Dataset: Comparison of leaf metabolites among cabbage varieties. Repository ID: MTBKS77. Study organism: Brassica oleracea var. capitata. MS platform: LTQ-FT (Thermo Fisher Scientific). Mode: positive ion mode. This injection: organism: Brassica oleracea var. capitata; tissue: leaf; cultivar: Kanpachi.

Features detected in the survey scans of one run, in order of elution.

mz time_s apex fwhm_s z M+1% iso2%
1141.656 1927 1.1e4 42 - - -
726.343 1927 6.3e3 28 - - -
237.187 1927 6.3e3 12 - - -
380.022 1929 2.3e4 467 - - -
833.518 1929 1.2e4 20 - - -
309.997 1931 1.7e4 28 - - -
1123.717 1931 1.1e4 105 - - -
693.449 1931 8.7e3 32 - - -
381.035 1933 2.9e4 12 - - -
608.267 1933 1.1e4 40 - - -
266.232 1935 4.9e4 71 - - -
1101.764 1935 7.4e3 54 - - -
541.280 1937 2.6e4 22 - - -
224.185 1940 1.6e4 34 - - -
198.185 1940 1.3e4 52 - - -
1118.795 1940 7.8e3 56 1 82 -
641.270 1941 1.5e4 107 - - -
235.186 1941 7.2e3 16 - - -
540.604 1944 1.4e4 28 - - -
811.458 1944 7.2e3 28 - - -
1495.805 1946 1.6e4 267 - - -
249.206 1948 1.6e4 26 - - -
1124.600 1950 1.1e4 112 - - -
612.289 1950 9.2e3 38 - - -
833.518 1952 1.4e4 20 - - -
376.137 1954 6.2e3 18 - - -
540.939 1956 1.3e4 24 - - -
249.206 1958 1.4e4 10 - - -
611.264 1958 8.9e3 26 - - -
1146.751 1959 9.8e3 25 - - -
610.211 1961 1.5e4 35 - - -
1119.767 1961 9.2e3 38 - - -
469.348 1961 7.6e3 14 - - -
381.035 1963 3.1e4 24 - - -
224.185 1963 1.3e4 10 - - -
724.491 1965 1.1e4 27 - - -
382.029 1967 2.7e4 12 - - -
377.047 1967 9.6e3 62 - - -
309.997 1969 2.1e4 49 - - -
308.000 1971 1.9e4 16 - - -
811.876 1973 8.4e3 50 - - -
382.029 1975 2.5e4 10 - - -
551.351 1977 2.5e4 20 - - -
224.185 1977 1.8e4 16 - - -
626.279 1977 7.0e3 24 - - -
235.186 1977 5.3e3 14 - - -
308.000 1979 2.1e4 14 - - -
609.234 1979 1.1e4 92 - - -
469.347 1979 9.9e3 34 - - -
379.044 1981 8.8e3 25 - - -
376.020 1981 6.7e3 43 - - -
540.927 1983 9.4e3 106 - - -
541.281 1985 3.2e4 30 - - -
1121.731 1987 1.6e4 78 - - -
843.453 1987 1.0e4 39 - - -
241.074 1989 1.4e4 33 - - -
834.407 1989 1.2e4 22 - - -
142.098 1989 1.0e4 16 - - -
612.289 1991 9.6e3 16 - - -
235.186 1991 4.8e3 14 - - -
249.206 1993 1.8e4 27 - - -
198.185 1993 1.1e4 67 - - -
810.955 1993 1.1e4 34 - - -
224.185 1995 1.5e4 39 - - -
1133.743 1995 8.7e3 8 - - -
391.284 1995 7.6e3 53 - - -
378.049 1995 5.9e3 18 - - -
308.000 1997 1.8e4 29 - - -
382.029 1999 2.4e4 33 - - -
1146.754 1999 8.2e3 23 - - -
266.232 2005 4.4e4 73 - - -
1147.756 2005 8.7e3 14 - - -
381.035 2007 3.5e4 23 - - -
309.997 2007 1.2e4 8 - - -
834.521 2007 9.6e3 23 - - -
266.228 2009 7.8e3 59 - - -
728.367 2011 6.7e3 17 - - -
1118.763 2013 9.7e3 29 - - -
843.453 2013 8.5e3 21 - - -
143.118 2013 8.3e3 15 - - -
469.339 2013 8.3e3 64 - - -
316.282 2014 3.2e4 9 - - -
551.351 2014 3.1e4 15 - - -
315.093 2014 1.7e4 11 - - -
612.289 2014 1.5e4 11 - - -
359.037 2016 3.6e4 11 - - -
540.622 2016 7.6e3 27 - - -
379.043 2020 9.7e3 17 - - -
608.268 2022 8.7e3 13 - - -
551.331 2022 5.7e3 33 - - -
249.206 2024 1.8e4 14 - - -
381.035 2026 3.6e4 24 - - -
308.000 2026 1.8e4 16 - - -
315.093 2026 1.8e4 29 - - -
810.955 2026 8.7e3 29 - - -
1124.722 2026 7.4e3 19 - - -
266.232 2028 3.8e4 29 - - -
378.017 2030 7.8e3 52 - - -
382.029 2032 2.9e4 46 - - -
198.185 2032 9.8e3 22 - - -
812.420 2034 1.2e4 31 - - -
1141.656 2036 1.1e4 117 - - -
224.185 2036 1.0e4 8 - - -
266.232 2038 4.5e4 20 - - -
610.260 2038 2.7e4 984 - - -
1118.794 2038 5.9e3 27 - - -
551.853 2040 2.0e4 193 - - -
308.000 2042 1.6e4 8 - - -
379.043 2042 1.1e4 31 - - -
377.046 2042 8.0e3 32 - - -
811.878 2042 6.8e3 33 - - -
1101.764 2044 9.4e3 49 - - -
495.114 2046 1.9e4 168 - - -
239.212 2046 1.0e4 19 - - -
546.278 2048 1.2e4 17 - - -
1118.763 2049 7.1e3 27 - - -
380.022 2051 2.4e4 155 1 38 -
811.440 2053 8.7e3 71 - - -
381.035 2055 3.3e4 17 - - -
610.274 2055 2.0e4 50 - - -
640.286 2055 9.0e3 67 - - -
810.954 2055 8.6e3 11 - - -
199.029 2055 8.2e3 25 - - -
541.281 2057 3.1e4 23 - - -
380.028 2057 3.0e4 85 - - -
308.000 2057 2.2e4 13 - - -
380.037 2057 1.9e4 23 - - -
1495.819 2057 1.6e4 89 - - -
142.097 2057 1.1e4 17 - - -
266.232 2061 3.8e4 25 - - -
1118.646 2061 2.3e4 575 - - -
224.185 2061 1.6e4 23 - - -
724.491 2061 1.2e4 48 - - -
1126.687 2061 1.1e4 32 - - -
818.898 2063 9.9e3 13 - - -
609.314 2065 5.5e3 13 - - -
866.404 2066 1.4e4 8 - - -
142.097 2066 7.6e3 15 - - -
1119.765 2066 7.6e3 23 - - -
540.622 2068 7.6e3 58 - - -
382.029 2070 2.4e4 11 - - -
611.262 2070 6.6e3 21 - - -
266.227 2070 6.1e3 15 - - -
308.000 2072 1.9e4 23 - - -
545.944 2072 1.6e4 54 - - -
223.500 2072 7.8e3 21 - - -
315.093 2074 1.7e4 27 - - -
241.074 2074 1.5e4 36 - - -
379.044 2074 1.0e4 36 - - -
1118.764 2078 1.1e4 76 - - -
728.366 2078 9.4e3 28 - - -
235.185 2080 6.6e3 29 - - -
469.339 2080 5.7e3 19 - - -
378.017 2082 1.0e4 29 - - -
309.997 2084 2.0e4 29 - - -
812.418 2084 1.1e4 36 - - -
695.464 2084 9.1e3 21 - - -
376.022 2085 8.1e3 25 - - -
1102.638 2085 6.6e3 10 - - -
318.298 2087 3.6e4 10 - - -
318.293 2087 3.0e4 7 - - -
308.000 2087 1.7e4 10 - - -
315.093 2087 1.7e4 13 - - -
319.301 2087 1.3e4 7 - - -
1120.652 2087 7.4e3 25 - - -
463.130 2089 7.6e3 11 - - -
609.315 2089 6.9e3 17 - - -
818.368 2091 9.1e3 15 - - -
266.232 2093 4.2e4 32 - - -
811.401 2093 2.5e4 77 - - -
597.326 2093 1.1e4 25 - - -
1118.793 2093 6.8e3 15 - - -
228.196 2095 4.0e4 16 - - -
308.000 2095 1.9e4 15 - - -
239.211 2095 1.0e4 17 - - -
1056.487 2097 1.4e4 20 - - -
834.408 2097 7.1e3 16 - - -
249.206 2099 1.8e4 17 - - -
632.364 2099 1.5e4 24 - - -
1141.657 2099 1.2e4 63 - - -
379.029 2101 1.6e4 88 - - -
811.878 2101 8.9e3 43 - - -
223.501 2103 1.1e4 34 - - -
607.264 2105 2.9e4 65 - - -
224.185 2107 1.5e4 33 - - -
724.491 2107 1.3e4 38 - - -
726.375 2107 1.2e4 12 - - -
143.118 2107 8.1e3 12 - - -
611.263 2107 8.0e3 48 - - -
378.018 2107 7.0e3 68 - - -
1102.775 2107 6.2e3 22 - - -
379.034 2109 1.8e4 38 - - -
540.593 2109 1.4e4 55 - - -
1120.651 2109 9.3e3 16 - - -
324.206 2113 1.1e4 57 - - -
266.232 2115 3.9e4 32 - - -
811.902 2115 1.2e4 51 - - -
381.035 2119 3.5e4 20 - - -
315.093 2119 1.9e4 28 - - -
726.345 2119 1.1e4 73 - - -
